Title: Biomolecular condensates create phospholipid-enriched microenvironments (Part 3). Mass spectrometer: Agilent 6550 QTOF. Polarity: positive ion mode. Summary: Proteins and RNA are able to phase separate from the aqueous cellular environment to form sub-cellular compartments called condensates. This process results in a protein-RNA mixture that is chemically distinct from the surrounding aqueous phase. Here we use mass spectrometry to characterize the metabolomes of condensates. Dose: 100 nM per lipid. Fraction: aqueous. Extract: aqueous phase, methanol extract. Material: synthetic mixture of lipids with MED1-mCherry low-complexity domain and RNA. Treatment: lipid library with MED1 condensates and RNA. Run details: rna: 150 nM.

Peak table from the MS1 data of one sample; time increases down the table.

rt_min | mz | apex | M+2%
25.17 | 249.145 | 6.2e3 | -
25.17 | 240.164 | 5.9e3 | -
25.17 | 301.175 | 5.5e3 | -
25.17 | 281.208 | 5.3e3 | -
25.17 | 255.192 | 5.1e3 | -
25.17 | 99.043 | 4.9e3 | -
25.17 | 137.095 | 4.7e3 | -
25.17 | 267.266 | 4.1e3 | -
25.19 | 302.195 | 4.9e4 | -
25.19 | 253.142 | 3.3e4 | -
25.19 | 342.225 | 1.4e4 | -
25.19 | 282.277 | 1.1e4 | -
25.19 | 301.140 | 8.2e3 | -
25.19 | 155.030 | 8.2e3 | -
25.19 | 268.226 | 7.7e3 | -
25.19 | 228.231 | 6.3e3 | -
25.19 | 195.172 | 6.0e3 | -
25.19 | 256.262 | 4.6e3 | -
25.19 | 250.186 | 4.4e3 | -
25.19 | 285.134 | 4.2e3 | -
25.19 | 272.257 | 4.0e3 | -
25.19 | 232.154 | 3.9e3 | -
25.19 | 271.224 | 3.5e3 | -
25.19 | 207.100 | 3.3e3 | -
25.20 | 247.129 | 4.7e4 | -
25.20 | 257.174 | 2.7e4 | -
25.20 | 265.251 | 1.8e4 | -
25.20 | 273.218 | 1.5e4 | -
25.20 | 267.157 | 1.5e4 | -
25.20 | 331.186 | 1.4e4 | -
25.20 | 213.147 | 1.4e4 | -
25.20 | 197.079 | 9.2e3 | -
25.20 | 281.248 | 7.0e3 | -
25.20 | 253.176 | 7.0e3 | -
25.20 | 316.158 | 6.8e3 | -
25.20 | 297.226 | 6.3e3 | -
25.20 | 250.223 | 5.4e3 | -
25.20 | 109.064 | 4.8e3 | -
25.20 | 295.260 | 4.6e3 | -
25.20 | 629.152 | 4.2e3 | -
25.22 | 351.078 | 1.3e4 | -
25.22 | 239.126 | 1.1e4 | -
25.22 | 247.224 | 8.2e3 | -
25.22 | 239.197 | 8.0e3 | -
25.22 | 354.243 | 6.0e3 | -
25.22 | 105.032 | 4.3e3 | -
25.22 | 193.157 | 3.8e3 | -
25.22 | 260.151 | 3.7e3 | -
25.24 | 155.069 | 1.8e4 | -
25.24 | 400.254 | 5.2e3 | -
25.24 | 270.171 | 4.7e3 | -
25.24 | 367.990 | 4.4e3 | -
25.24 | 395.254 | 4.3e3 | -
25.24 | 257.074 | 4.0e3 | -
25.24 | 381.166 | 3.6e3 | -
25.24 | 359.223 | 2.3e3 | -
25.25 | 337.060 | 1.3e4 | -
25.25 | 175.110 | 8.5e3 | -
25.25 | 167.104 | 6.2e3 | -
25.25 | 191.142 | 3.6e3 | -
25.25 | 313.275 | 3.3e3 | -
25.25 | 286.172 | 2.6e3 | -
25.27 | 427.279 | 1.3e4 | -
25.27 | 213.183 | 1.1e4 | -
25.27 | 285.211 | 9.3e3 | -
25.27 | 287.233 | 8.5e3 | -
25.27 | 715.488 | 5.9e3 | -
25.27 | 249.147 | 5.1e3 | -
25.27 | 359.044 | 4.4e3 | -
25.27 | 280.195 | 3.8e3 | -
25.27 | 280.258 | 3.6e3 | -
25.27 | 245.150 | 2.9e3 | -
25.27 | 643.167 | 2.7e3 | -
25.27 | 286.275 | 2.2e3 | -
25.27 | 357.311 | 2.0e3 | -
25.29 | 379.181 | 3.2e4 | -
25.29 | 368.227 | 6.2e3 | -
25.29 | 347.293 | 3.0e3 | -
25.29 | 244.225 | 2.9e3 | -
25.29 | 361.318 | 2.5e3 | -
25.32 | 747.478 | 3.4e3 | -
25.32 | 150.025 | 3.1e3 | -
25.34 | 415.244 | 3.7e3 | -
25.34 | 389.033 | 3.2e3 | -
25.34 | 153.127 | 3.2e3 | -
25.34 | 306.266 | 3.0e3 | -
25.34 | 314.272 | 2.5e3 | -
25.34 | 270.249 | 2.5e3 | -
25.35 | 375.017 | 4.6e3 | -
25.35 | 177.128 | 3.9e3 | -
25.35 | 667.108 | 2.9e3 | -
25.35 | 716.492 | 2.8e3 | -
25.35 | 256.126 | 2.8e3 | -
25.35 | 246.189 | 2.4e3 | -
25.37 | 117.112 | 1.1e4 | -
25.37 | 354.280 | 3.5e3 | -
25.37 | 371.317 | 3.3e3 | -
25.37 | 120.965 | 3.0e3 | -
25.37 | 300.288 | 2.3e3 | -
25.39 | 317.282 | 2.6e3 | -
